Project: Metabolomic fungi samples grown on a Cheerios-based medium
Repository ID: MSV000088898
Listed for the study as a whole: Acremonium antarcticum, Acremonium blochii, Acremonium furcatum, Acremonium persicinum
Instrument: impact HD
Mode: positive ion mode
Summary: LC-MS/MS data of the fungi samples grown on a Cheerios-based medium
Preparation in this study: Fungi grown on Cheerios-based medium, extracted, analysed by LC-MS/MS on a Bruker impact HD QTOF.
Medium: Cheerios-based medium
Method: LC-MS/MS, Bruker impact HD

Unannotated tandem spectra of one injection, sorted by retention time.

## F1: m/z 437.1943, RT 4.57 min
437.194:1.00 / 435.140:0.10 / 397.143:0.16 / 311.049:0.09 / 309.052:0.12 / 307.153:0.05 / 303.121:0.06 / 283.055:0.05 / 279.120:0.06 / 267.114:0.06 / 266.032:0.05 / 259.100:0.07 / 251.082:0.06 / 251.032:0.06 / 249.063:0.07 / 239.061:0.08 / 237.064:0.06 / 223.020:0.05 / 221.042:0.07 / 217.085:0.06 / 207.019:0.06 / 193.083:0.07 / 163.075:0.06 / 151.113:0.06 / 149.099:0.05 / 139.075:0.07 / 123.041:0.10 / 99.044:0.07

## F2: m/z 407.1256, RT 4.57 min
367.114:0.22 / 366.119:0.17 / 365.115:0.74 / 349.102:0.25 / 348.109:0.22 / 347.104:1.00 / 329.139:0.24 / 324.096:0.15 / 323.103:0.31 / 322.097:0.42 / 321.105:0.25 / 319.109:0.64 / 293.039:0.24 / 292.043:0.13 / 291.041:0.81 / 273.075:0.18 / 265.043:0.23 / 264.050:0.13 / 263.046:0.90 / 261.031:0.14 / 235.017:0.14 / 233.035:0.21 / 219.021:0.18 / 210.997:0.13 / 208.999:0.53 / 207.019:0.15 / 183.001:0.24 / 181.004:0.79

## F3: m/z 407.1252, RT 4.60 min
367.111:0.22 / 366.117:0.17 / 365.115:0.81 / 349.101:0.28 / 348.107:0.22 / 347.103:1.00 / 329.138:0.19 / 325.103:0.17 / 324.095:0.17 / 323.103:0.26 / 322.097:0.48 / 321.102:0.22 / 319.109:0.73 / 293.037:0.29 / 292.045:0.16 / 291.042:0.82 / 273.075:0.18 / 265.043:0.34 / 264.051:0.21 / 263.046:0.95 / 261.030:0.22 / 233.035:0.24 / 219.024:0.22 / 208.998:0.75 / 207.020:0.25 / 196.999:0.17 / 183.001:0.26 / 181.004:1.00

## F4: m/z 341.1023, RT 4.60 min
341.103:0.43 / 328.086:0.03 / 327.081:0.17 / 326.079:1.00 / 314.110:0.18 / 313.107:0.99 / 301.072:0.09 / 299.084:0.04 / 299.053:0.04 / 298.082:0.08 / 295.101:0.03 / 288.060:0.03 / 287.056:0.18 / 272.065:0.03 / 271.059:0.27 / 259.058:0.04 / 258.048:0.12 / 257.043:0.80 / 253.047:0.04 / 245.043:0.03 / 243.068:0.03 / 229.049:0.09 / 209.076:0.03 / 123.079:0.04

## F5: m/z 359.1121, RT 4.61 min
342.105:0.14 / 341.102:0.75 / 328.085:0.02 / 327.082:0.15 / 326.078:0.71 / 323.092:0.08 / 315.112:0.03 / 314.110:0.19 / 313.107:1.00 / 308.066:0.05 / 298.081:0.03 / 295.096:0.04 / 272.063:0.03 / 271.059:0.16 / 258.047:0.08 / 257.044:0.51 / 245.045:0.03 / 229.049:0.04

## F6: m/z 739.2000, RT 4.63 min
383.100:0.03 / 382.098:0.21 / 381.094:1.00 / 364.086:0.10 / 363.083:0.55 / 341.101:0.02

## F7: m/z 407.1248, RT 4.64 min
367.111:0.18 / 366.117:0.17 / 365.114:0.63 / 349.104:0.25 / 348.107:0.17 / 347.104:1.00 / 329.138:0.27 / 325.098:0.12 / 324.099:0.14 / 323.101:0.37 / 322.095:0.42 / 321.105:0.21 / 320.112:0.14 / 319.109:0.62 / 293.039:0.25 / 292.046:0.18 / 291.042:0.87 / 273.074:0.13 / 265.042:0.30 / 264.051:0.13 / 263.046:0.80 / 235.020:0.13 / 233.038:0.23 / 219.020:0.23 / 210.994:0.11 / 208.999:0.44 / 183.001:0.21 / 181.003:0.80

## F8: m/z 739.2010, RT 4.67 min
737.377:0.06 / 439.170:0.08 / 382.098:0.21 / 381.095:1.00 / 365.193:0.06 / 365.149:0.05 / 364.083:0.10 / 363.085:0.47 / 353.149:0.07 / 339.143:0.08 / 323.141:0.07 / 299.165:0.09 / 293.134:0.05 / 255.115:0.07 / 253.140:0.07 / 209.083:0.10 / 197.077:0.06 / 195.103:0.07 / 193.083:0.10 / 181.082:0.10 / 153.088:0.06 / 141.089:0.06 / 139.075:0.07 / 137.060:0.07 / 123.078:0.07 / 123.040:0.18 / 99.041:0.07 / 97.064:0.11

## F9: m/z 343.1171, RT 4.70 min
343.118:1.00 / 341.108:0.02 / 327.085:0.03 / 326.080:0.08 / 313.107:0.07 / 303.075:0.01 / 302.074:0.07 / 301.069:0.18 / 300.083:0.02 / 288.058:0.10 / 287.055:0.51 / 286.071:0.02 / 282.276:0.02 / 275.051:0.03 / 273.078:0.01 / 271.060:0.03 / 259.060:0.06 / 258.045:0.02 / 257.042:0.08 / 241.049:0.02 / 233.043:0.02 / 213.053:0.03 / 133.100:0.01 / 125.060:0.01 / 123.079:0.02 / 121.063:0.01 / 97.064:0.02 / 95.087:0.01

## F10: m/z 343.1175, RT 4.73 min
343.118:1.00 / 341.100:0.02 / 326.077:0.03 / 313.105:0.03 / 313.071:0.01 / 302.072:0.05 / 301.070:0.20 / 288.059:0.10 / 287.054:0.46 / 276.058:0.01 / 275.056:0.06 / 260.064:0.01 / 259.058:0.06 / 258.075:0.02 / 257.045:0.03 / 233.043:0.03 / 213.055:0.03 / 209.079:0.01 / 139.075:0.02 / 137.097:0.01 / 123.116:0.01 / 123.079:0.02 / 109.102:0.01 / 105.069:0.01

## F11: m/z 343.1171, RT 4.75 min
343.118:1.00 / 313.071:0.01 / 302.072:0.03 / 301.070:0.20 / 289.060:0.01 / 288.059:0.06 / 287.054:0.48 / 275.053:0.02 / 260.063:0.01 / 259.059:0.07 / 233.042:0.02 / 213.055:0.02

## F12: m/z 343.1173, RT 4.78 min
343.117:1.00 / 313.070:0.02 / 302.075:0.04 / 301.070:0.25 / 289.061:0.02 / 288.058:0.08 / 287.054:0.52 / 275.053:0.03 / 259.059:0.07 / 233.043:0.02 / 213.054:0.03

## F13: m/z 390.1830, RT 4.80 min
390.184:0.25 / 362.175:0.02 / 361.163:0.14 / 360.171:0.23 / 359.165:0.58 / 354.205:0.07 / 344.140:0.05 / 333.161:0.05 / 332.159:0.39 / 331.166:0.20 / 330.161:1.00 / 326.213:0.02 / 323.186:0.03 / 322.179:0.10 / 302.128:0.04 / 302.097:0.04 / 301.123:0.04 / 300.117:0.03 / 294.182:0.03 / 288.097:0.02 / 286.097:0.08 / 249.054:0.02 / 247.074:0.02 / 246.068:0.04 / 232.052:0.08 / 223.112:0.02 / 123.078:0.02 / 109.100:0.03

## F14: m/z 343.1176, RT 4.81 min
343.118:1.00 / 313.107:0.01 / 313.072:0.02 / 302.073:0.03 / 301.070:0.24 / 299.055:0.01 / 289.060:0.01 / 288.057:0.08 / 287.055:0.53 / 275.055:0.02 / 259.059:0.06 / 257.045:0.01 / 233.044:0.02 / 213.052:0.02

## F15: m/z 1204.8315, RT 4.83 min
1204.836:1.00 / 1133.765:0.04 / 1045.696:0.04 / 960.636:0.09 / 876.588:0.04 / 875.582:0.05 / 785.419:0.04 / 763.509:0.10 / 762.497:0.12 / 679.244:0.04 / 649.409:0.20 / 633.413:0.06 / 632.411:0.06 / 631.415:0.21 / 492.320:0.04 / 477.208:0.04 / 383.194:0.04 / 343.118:0.08 / 327.136:0.04 / 253.106:0.03 / 222.148:0.06 / 165.092:0.03 / 123.045:0.04 / 113.060:0.04 / 99.046:0.04 / 97.063:0.04

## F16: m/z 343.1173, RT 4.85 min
343.118:1.00 / 313.104:0.02 / 313.071:0.02 / 302.073:0.04 / 301.070:0.22 / 289.059:0.01 / 288.057:0.09 / 287.055:0.55 / 275.055:0.02 / 271.061:0.01 / 260.062:0.02 / 259.059:0.07 / 233.046:0.02 / 213.054:0.04

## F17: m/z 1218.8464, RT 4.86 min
1218.845:1.00 / 1147.782:0.01 / 961.644:0.04 / 960.639:0.05 / 876.591:0.03 / 875.586:0.08 / 764.513:0.01 / 763.501:0.04 / 762.503:0.09 / 693.403:0.01 / 652.420:0.02 / 650.434:0.05 / 649.419:0.19 / 632.412:0.05 / 631.407:0.10 / 565.364:0.01 / 564.367:0.02 / 546.349:0.03 / 435.285:0.03 / 344.262:0.02 / 296.099:0.01 / 283.123:0.02 / 259.211:0.03 / 222.146:0.08 / 175.165:0.01 / 174.161:0.03 / 131.069:0.01 / 115.074:0.02

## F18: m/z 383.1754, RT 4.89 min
381.110:0.05 / 313.176:0.05 / 312.203:0.25 / 311.200:1.00 / 311.092:0.10 / 309.184:0.05 / 296.178:0.06 / 282.163:0.07 / 267.140:0.07 / 239.102:0.07 / 237.108:0.07 / 235.125:0.04 / 230.994:0.13 / 229.991:0.08 / 228.995:0.07 / 223.107:0.06 / 189.093:0.04 / 137.093:0.11 / 137.058:0.05 / 135.074:0.05 / 123.114:0.12 / 123.081:0.05 / 123.039:0.04 / 121.063:0.05 / 107.085:0.08 / 97.063:0.05 / 95.050:0.04 / 81.071:0.07

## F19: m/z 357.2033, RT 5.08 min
342.110:0.09 / 340.163:0.14 / 339.158:0.43 / 328.092:0.09 / 327.086:0.39 / 326.078:0.10 / 313.108:0.06 / 313.072:0.07 / 312.204:0.20 / 311.200:1.00 / 310.123:0.05 / 301.068:0.08 / 297.184:0.15 / 296.097:0.07 / 295.097:0.19 / 293.114:0.07 / 283.096:0.13 / 282.160:0.08 / 267.104:0.10 / 257.044:0.05 / 239.142:0.07 / 225.130:0.06 / 205.049:0.31 / 193.096:0.05 / 153.091:0.05 / 133.062:0.05 / 123.080:0.08 / 119.085:0.07

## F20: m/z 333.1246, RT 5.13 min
333.125:1.00 / 304.085:0.15 / 291.060:0.12 / 289.062:0.49 / 288.070:0.09 / 287.080:0.09 / 286.076:0.21 / 277.058:0.10 / 275.045:0.18 / 271.050:0.10 / 262.038:0.10 / 259.052:0.16 / 242.093:0.40 / 241.083:0.14 / 237.031:0.10 / 228.076:0.15 / 227.070:0.22 / 225.089:0.12 / 225.026:0.13 / 224.023:0.12 / 223.013:0.25 / 214.096:0.12 / 213.090:0.41 / 209.036:0.11 / 199.075:0.12 / 198.005:0.09 / 195.080:0.09 / 195.018:0.09

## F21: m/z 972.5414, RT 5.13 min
912.518:0.06 / 842.481:0.09 / 841.480:0.20 / 774.452:0.14 / 756.430:0.09 / 639.393:0.16 / 638.385:0.36 / 601.337:0.08 / 543.303:0.10 / 542.297:0.32 / 540.319:0.07 / 539.316:0.16 / 502.268:0.27 / 457.247:0.09 / 446.249:0.23 / 445.243:0.76 / 397.243:0.16 / 361.193:0.08 / 360.192:0.36 / 347.181:0.08 / 346.175:0.49 / 321.162:0.20 / 320.160:1.00 / 318.177:0.08 / 312.194:0.08 / 245.128:0.10 / 217.133:0.08 / 199.106:0.20

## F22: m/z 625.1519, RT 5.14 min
625.152:1.00 / 623.031:0.05 / 622.028:0.25 / 569.087:0.01 / 558.019:0.01 / 541.012:0.01 / 540.007:0.02 / 477.992:0.01 / 475.990:0.01 / 413.974:0.01 / 393.966:0.01 / 321.128:0.01 / 309.163:0.01 / 307.149:0.01 / 295.116:0.01 / 267.122:0.01 / 255.120:0.01 / 253.104:0.01 / 237.110:0.02 / 209.079:0.02 / 197.077:0.01 / 195.099:0.01 / 193.082:0.01 / 181.081:0.02 / 137.056:0.01 / 123.080:0.02 / 123.041:0.02 / 109.063:0.01

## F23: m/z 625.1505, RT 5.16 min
625.151:1.00 / 623.331:0.01 / 623.031:0.06 / 622.029:0.18 / 569.083:0.01 / 558.010:0.01 / 540.005:0.02 / 477.986:0.02 / 475.996:0.01 / 393.967:0.01 / 379.153:0.01 / 363.178:0.01 / 325.160:0.01 / 323.148:0.01 / 269.134:0.01 / 267.120:0.02 / 265.104:0.01 / 263.127:0.01 / 223.090:0.01 / 207.098:0.01 / 197.076:0.01 / 195.099:0.01 / 181.081:0.01 / 179.066:0.01 / 137.054:0.01 / 123.078:0.01 / 123.041:0.01 / 121.062:0.01

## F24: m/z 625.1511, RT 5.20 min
625.151:1.00 / 623.377:0.01 / 623.312:0.01 / 623.031:0.07 / 622.028:0.25 / 569.088:0.01 / 558.016:0.03 / 557.100:0.01 / 540.008:0.02 / 477.985:0.02 / 475.989:0.02 / 455.990:0.01 / 383.183:0.01 / 381.189:0.01 / 353.150:0.01 / 311.147:0.01 / 309.127:0.01 / 293.136:0.01 / 281.140:0.01 / 237.109:0.01 / 223.094:0.01 / 221.115:0.01 / 211.091:0.01 / 209.079:0.01 / 164.080:0.01 / 137.056:0.01 / 123.081:0.01 / 123.043:0.01

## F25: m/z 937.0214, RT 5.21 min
912.519:0.06 / 842.478:0.07 / 841.484:0.12 / 756.431:0.05 / 625.375:0.08 / 624.373:0.28 / 558.295:0.05 / 557.284:0.09 / 555.272:0.07 / 553.259:0.04 / 543.299:0.07 / 542.297:0.10 / 539.320:0.11 / 468.282:0.07 / 446.247:0.18 / 445.243:0.56 / 397.243:0.13 / 384.189:0.11 / 383.184:0.47 / 360.192:0.19 / 347.181:0.10 / 346.175:0.43 / 318.179:0.10 / 312.188:0.05 / 264.143:0.15 / 263.139:1.00 / 199.106:0.13 / 123.040:0.04

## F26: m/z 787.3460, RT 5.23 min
785.408:0.03 / 752.627:0.04 / 751.624:0.06 / 441.147:0.04 / 409.205:0.03 / 407.240:0.03 / 407.171:0.09 / 406.170:0.26 / 405.298:0.05 / 405.168:1.00 / 404.196:0.03 / 403.198:0.07 / 384.193:0.08 / 383.186:0.12 / 369.188:0.06 / 367.166:0.03 / 329.155:0.03 / 255.121:0.05 / 253.100:0.05 / 223.089:0.04 / 209.076:0.04 / 197.078:0.07 / 195.099:0.05 / 184.071:0.13 / 181.081:0.04 / 149.057:0.03 / 137.054:0.05 / 123.042:0.05

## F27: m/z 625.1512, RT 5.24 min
625.152:1.00 / 623.034:0.07 / 622.030:0.20 / 569.095:0.01 / 558.013:0.01 / 540.001:0.02 / 536.117:0.01 / 535.109:0.01 / 477.984:0.02 / 393.973:0.01 / 353.156:0.01 / 331.955:0.01 / 329.158:0.01 / 323.143:0.01 / 311.140:0.01 / 295.149:0.01 / 277.143:0.01 / 265.112:0.01 / 237.109:0.01 / 209.076:0.01 / 205.080:0.01 / 195.097:0.01 / 181.083:0.02 / 177.090:0.01 / 163.073:0.01 / 137.057:0.02 / 123.040:0.02 / 95.084:0.01

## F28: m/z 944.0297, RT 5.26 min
912.524:0.05 / 842.489:0.05 / 841.484:0.12 / 757.428:0.04 / 756.429:0.09 / 686.387:0.04 / 640.381:0.03 / 639.391:0.13 / 638.387:0.39 / 601.337:0.04 / 543.304:0.04 / 542.300:0.11 / 539.321:0.11 / 468.286:0.03 / 446.246:0.20 / 445.243:0.76 / 397.245:0.11 / 361.193:0.04 / 360.192:0.20 / 347.179:0.07 / 346.176:0.43 / 319.186:0.05 / 318.181:0.09 / 264.142:0.18 / 263.138:1.00 / 261.122:0.06 / 199.108:0.17 / 120.081:0.04

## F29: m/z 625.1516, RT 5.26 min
625.151:1.00 / 623.032:0.07 / 622.028:0.24 / 569.089:0.01 / 558.018:0.02 / 557.084:0.01 / 541.005:0.01 / 540.005:0.05 / 477.987:0.01 / 475.992:0.01 / 393.968:0.01 / 329.153:0.01 / 325.156:0.01 / 323.147:0.01 / 295.119:0.01 / 279.114:0.01 / 267.115:0.01 / 237.111:0.01 / 223.091:0.01 / 211.093:0.01 / 209.074:0.01 / 195.095:0.01 / 193.082:0.01 / 181.080:0.02 / 147.117:0.01 / 137.057:0.01 / 123.038:0.01 / 99.043:0.01

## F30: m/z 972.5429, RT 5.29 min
912.520:0.11 / 842.487:0.09 / 841.481:0.23 / 757.437:0.08 / 756.429:0.14 / 625.376:0.12 / 624.371:0.31 / 587.320:0.08 / 543.302:0.16 / 542.297:0.38 / 539.317:0.14 / 517.287:0.09 / 516.281:0.21 / 468.287:0.07 / 457.246:0.13 / 446.248:0.26 / 445.244:0.77 / 397.245:0.19 / 361.196:0.10 / 360.191:0.48 / 347.181:0.09 / 346.177:0.52 / 335.180:0.19 / 334.176:1.00 / 318.181:0.08 / 261.123:0.12 / 231.148:0.08 / 199.108:0.16

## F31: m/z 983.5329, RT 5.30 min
912.516:0.10 / 897.449:0.11 / 842.489:0.11 / 841.480:0.24 / 757.427:0.09 / 639.393:0.14 / 638.391:0.37 / 543.303:0.21 / 542.296:0.27 / 539.315:0.11 / 538.264:0.13 / 517.283:0.09 / 516.280:0.27 / 446.249:0.33 / 445.245:0.76 / 397.244:0.17 / 361.191:0.11 / 360.194:0.35 / 347.179:0.17 / 346.175:0.52 / 335.178:0.34 / 334.175:1.00 / 318.178:0.09 / 312.190:0.10 / 261.123:0.09 / 259.141:0.10 / 231.147:0.14 / 199.108:0.14

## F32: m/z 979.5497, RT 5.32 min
912.518:0.09 / 842.483:0.09 / 841.485:0.17 / 756.432:0.13 / 639.389:0.13 / 638.388:0.36 / 601.334:0.09 / 543.302:0.13 / 542.298:0.35 / 539.318:0.12 / 517.284:0.09 / 516.282:0.21 / 468.283:0.07 / 457.245:0.10 / 446.248:0.22 / 445.244:0.87 / 397.243:0.18 / 361.195:0.11 / 360.191:0.41 / 347.178:0.10 / 346.175:0.53 / 335.179:0.19 / 334.176:1.00 / 318.181:0.10 / 261.124:0.07 / 259.145:0.11 / 231.148:0.10 / 199.107:0.16

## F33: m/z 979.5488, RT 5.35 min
912.517:0.09 / 842.493:0.09 / 841.487:0.23 / 757.444:0.08 / 756.424:0.17 / 639.388:0.10 / 638.390:0.35 / 601.336:0.09 / 543.304:0.13 / 542.298:0.42 / 516.284:0.26 / 457.245:0.08 / 446.248:0.19 / 445.244:0.85 / 397.247:0.19 / 360.192:0.47 / 347.179:0.16 / 346.175:0.65 / 335.182:0.22 / 334.176:1.00 / 318.181:0.15 / 261.123:0.10 / 259.144:0.10 / 231.150:0.11 / 199.104:0.13 / 195.101:0.09 / 123.040:0.08 / 84.079:0.10

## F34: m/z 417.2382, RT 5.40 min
376.105:0.09 / 359.256:0.03 / 309.182:0.03 / 255.116:0.06 / 225.134:0.03 / 209.077:0.05 / 206.115:0.06 / 175.115:0.05 / 163.110:0.03 / 159.081:0.04 / 151.057:0.13 / 150.054:1.00 / 149.099:0.03 / 139.040:0.04 / 137.096:0.03 / 135.075:0.03 / 132.044:0.06 / 123.076:0.06 / 123.042:0.06 / 121.097:0.03 / 119.086:0.05 / 115.074:0.04 / 110.069:0.03 / 107.067:0.04 / 106.064:0.22 / 99.043:0.04 / 97.064:0.03 / 97.027:0.05

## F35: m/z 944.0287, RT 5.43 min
841.484:0.14 / 625.372:0.08 / 624.373:0.34 / 569.324:0.10 / 563.275:0.09 / 543.297:0.09 / 542.292:0.10 / 539.319:0.13 / 513.270:0.11 / 446.241:0.17 / 445.242:0.66 / 443.227:0.08 / 397.242:0.14 / 382.171:0.11 / 381.170:0.37 / 363.139:0.08 / 361.196:0.08 / 360.192:0.18 / 346.172:0.52 / 278.156:0.15 / 277.153:1.00 / 253.104:0.08 / 251.120:0.09 / 209.078:0.12 / 199.107:0.18 / 195.097:0.08 / 181.083:0.10 / 137.058:0.11

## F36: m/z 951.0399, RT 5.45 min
912.522:0.06 / 842.486:0.04 / 841.484:0.11 / 757.433:0.03 / 756.427:0.07 / 639.392:0.13 / 638.389:0.30 / 601.335:0.08 / 543.299:0.05 / 542.299:0.13 / 540.325:0.04 / 539.321:0.10 / 468.285:0.03 / 459.260:0.09 / 457.240:0.03 / 446.248:0.17 / 445.244:0.66 / 397.244:0.11 / 360.192:0.19 / 347.179:0.06 / 346.176:0.42 / 327.202:0.04 / 318.181:0.09 / 278.157:0.15 / 277.154:1.00 / 261.121:0.04 / 199.107:0.13 / 84.080:0.04

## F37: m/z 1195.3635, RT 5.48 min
416.114:0.07 / 415.111:0.33 / 414.116:0.23 / 413.113:1.00

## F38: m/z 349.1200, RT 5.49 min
331.110:0.30 / 313.144:0.14 / 308.100:0.31 / 307.107:0.26 / 306.101:1.00 / 291.078:0.19 / 279.061:0.16 / 278.066:0.14 / 277.061:0.73 / 275.045:0.21 / 271.133:0.27 / 262.040:0.16 / 261.047:0.27 / 259.051:0.61 / 249.030:0.19 / 241.083:0.13 / 235.018:0.15 / 233.032:0.12 / 231.021:0.14 / 210.998:0.14 / 209.000:0.57 / 197.057:0.20 / 196.998:0.13 / 195.079:0.19 / 191.033:0.19 / 185.094:0.20 / 181.004:0.35 / 109.100:0.13

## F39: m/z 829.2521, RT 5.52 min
827.551:0.21 / 826.562:1.00 / 825.557:0.86 / 443.219:0.12 / 441.280:0.10 / 441.211:0.10 / 439.233:0.13 / 439.130:0.30 / 437.217:0.09 / 413.168:0.08 / 413.115:0.10 / 398.192:0.08 / 397.182:0.11 / 391.127:0.09 / 350.214:0.08 / 295.154:0.08 / 295.114:0.09 / 267.115:0.10 / 255.122:0.08 / 253.104:0.08 / 251.124:0.09 / 223.093:0.14 / 209.079:0.22 / 195.096:0.10 / 179.066:0.08 / 151.073:0.08 / 137.053:0.15 / 123.041:0.16

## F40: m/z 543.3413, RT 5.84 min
543.339:1.00 / 487.278:0.10 / 408.245:0.14 / 407.240:0.69 / 297.131:0.03 / 283.116:0.04 / 279.154:0.05 / 271.110:0.05 / 253.141:0.04 / 253.104:0.05 / 237.113:0.05 / 223.093:0.04 / 221.112:0.04 / 209.077:0.08 / 207.097:0.04 / 205.081:0.04 / 195.096:0.04 / 193.083:0.03 / 183.062:0.03 / 181.080:0.07 / 179.104:0.04 / 179.066:0.04 / 167.101:0.03 / 149.071:0.04 / 138.064:0.07 / 137.056:0.05 / 123.079:0.05 / 123.040:0.09

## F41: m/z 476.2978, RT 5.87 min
476.298:1.00 / 474.283:0.16 / 473.341:0.01 / 421.240:0.02 / 420.236:0.08 / 419.224:0.01 / 418.220:0.02 / 346.163:0.01 / 305.170:0.01

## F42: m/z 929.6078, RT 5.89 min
543.337:0.09 / 478.310:0.10 / 477.299:0.34 / 477.242:0.05 / 476.298:1.00 / 475.284:0.18 / 475.222:0.04 / 474.282:0.57 / 473.238:0.04 / 441.205:0.02 / 439.188:0.03 / 411.197:0.03 / 407.240:0.05 / 343.115:0.02 / 313.162:0.02 / 311.146:0.03 / 295.151:0.03 / 285.127:0.03 / 255.119:0.04 / 253.140:0.03 / 221.112:0.04 / 211.092:0.04 / 209.078:0.05 / 197.078:0.03 / 179.065:0.03 / 139.075:0.02 / 137.054:0.08 / 123.039:0.10

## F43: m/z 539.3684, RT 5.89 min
537.270:0.10 / 408.242:0.08 / 407.238:1.00 / 396.255:0.09 / 325.162:0.09 / 321.176:0.18 / 317.147:0.12 / 295.146:0.08 / 294.137:0.09 / 293.179:0.09 / 293.135:0.11 / 283.115:0.12 / 265.100:0.09 / 237.115:0.16 / 223.090:0.08 / 222.120:0.08 / 221.112:0.08 / 209.077:0.17 / 207.100:0.09 / 181.084:0.21 / 179.066:0.10 / 165.086:0.11 / 163.071:0.09 / 137.057:0.11 / 123.080:0.10 / 123.040:0.29 / 109.098:0.08 / 97.061:0.08

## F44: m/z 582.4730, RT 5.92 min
582.476:0.14 / 394.374:0.05 / 369.357:0.29 / 368.351:1.00 / 341.153:0.06 / 337.166:0.05 / 329.154:0.07 / 324.149:0.06 / 312.303:0.05 / 311.293:0.43 / 311.144:0.06 / 309.167:0.12 / 295.152:0.09 / 295.112:0.06 / 279.155:0.06 / 279.124:0.07 / 255.121:0.08 / 237.111:0.08 / 223.092:0.09 / 197.079:0.06 / 191.070:0.05 / 181.083:0.09 / 137.057:0.05 / 123.117:0.15 / 123.038:0.15 / 102.091:0.08 / 97.062:0.05 / 81.070:0.06

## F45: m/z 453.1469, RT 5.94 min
335.123:0.03 / 305.112:0.07 / 304.117:0.10 / 303.115:0.25 / 267.123:0.03 / 259.055:0.03 / 250.110:0.03 / 249.049:0.03 / 247.052:0.09 / 237.110:0.03 / 224.129:0.03 / 220.094:0.03 / 219.057:0.03 / 211.111:0.03 / 209.081:0.05 / 207.021:0.03 / 193.081:0.03 / 183.002:0.04 / 181.004:0.22 / 178.123:0.05 / 176.107:0.06 / 123.079:0.04 / 122.106:0.03 / 121.100:0.03 / 109.099:0.04 / 106.037:0.05 / 105.032:1.00 / 77.038:0.06

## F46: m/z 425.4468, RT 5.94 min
425.445:0.20 / 382.397:0.03 / 381.391:0.21 / 380.389:1.00 / 295.152:0.03 / 195.097:0.02 / 137.095:0.02 / 137.056:0.02 / 123.080:0.02

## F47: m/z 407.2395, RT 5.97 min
407.241:1.00 / 405.229:0.06 / 405.200:0.07 / 351.217:0.06 / 351.177:0.09 / 349.268:0.07 / 335.185:0.13 / 319.189:0.08 / 318.259:0.06 / 293.139:0.06 / 291.156:0.07 / 285.182:0.06 / 277.145:0.11 / 237.147:0.06 / 237.111:0.06 / 236.129:0.06 / 235.094:0.08 / 223.091:0.11 / 221.117:0.11 / 195.097:0.07 / 179.103:0.09 / 177.121:0.06 / 149.092:0.07 / 137.095:0.15 / 123.117:0.09 / 123.080:0.09 / 121.100:0.10 / 109.103:0.08

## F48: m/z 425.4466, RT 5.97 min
425.447:0.20 / 381.392:0.25 / 380.389:1.00 / 295.149:0.02 / 251.127:0.02 / 223.091:0.02 / 179.067:0.03 / 137.057:0.02 / 123.080:0.05 / 123.039:0.03 / 121.101:0.03 / 107.085:0.02

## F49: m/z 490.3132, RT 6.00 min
490.314:1.00 / 488.367:0.04 / 488.298:0.28 / 487.364:0.07 / 435.249:0.01 / 434.249:0.08 / 433.249:0.01 / 432.237:0.03 / 431.352:0.02 / 376.174:0.01 / 360.177:0.01 / 357.153:0.01 / 305.169:0.02 / 297.125:0.01 / 241.086:0.01 / 213.096:0.01 / 209.076:0.02 / 197.092:0.02 / 197.077:0.02 / 169.098:0.01 / 159.076:0.01 / 151.075:0.01 / 143.031:0.01 / 137.055:0.01 / 123.115:0.02 / 123.082:0.01 / 123.037:0.02 / 107.084:0.01

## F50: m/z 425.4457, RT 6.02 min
425.447:0.26 / 382.395:0.05 / 381.393:0.27 / 380.389:1.00 / 295.150:0.02 / 253.107:0.02 / 237.108:0.08 / 221.113:0.03 / 209.078:0.04 / 195.097:0.03 / 181.082:0.03 / 163.070:0.03 / 123.040:0.05 / 97.067:0.02

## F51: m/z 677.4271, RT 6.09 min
674.387:0.18 / 650.436:0.15 / 649.434:0.21 / 604.406:0.28 / 581.241:0.18 / 551.367:0.37 / 550.364:1.00 / 530.361:0.11 / 432.296:0.14 / 431.289:0.47 / 417.277:0.18 / 404.300:0.17 / 403.295:0.51 / 363.201:0.11 / 335.211:0.14 / 321.198:0.20 / 318.205:0.27 / 290.209:0.12 / 287.213:0.23 / 261.159:0.33 / 234.166:0.12 / 233.164:0.63 / 222.127:0.20 / 174.128:0.17 / 137.056:0.12 / 123.042:0.11 / 120.079:0.74 / 86.095:0.15
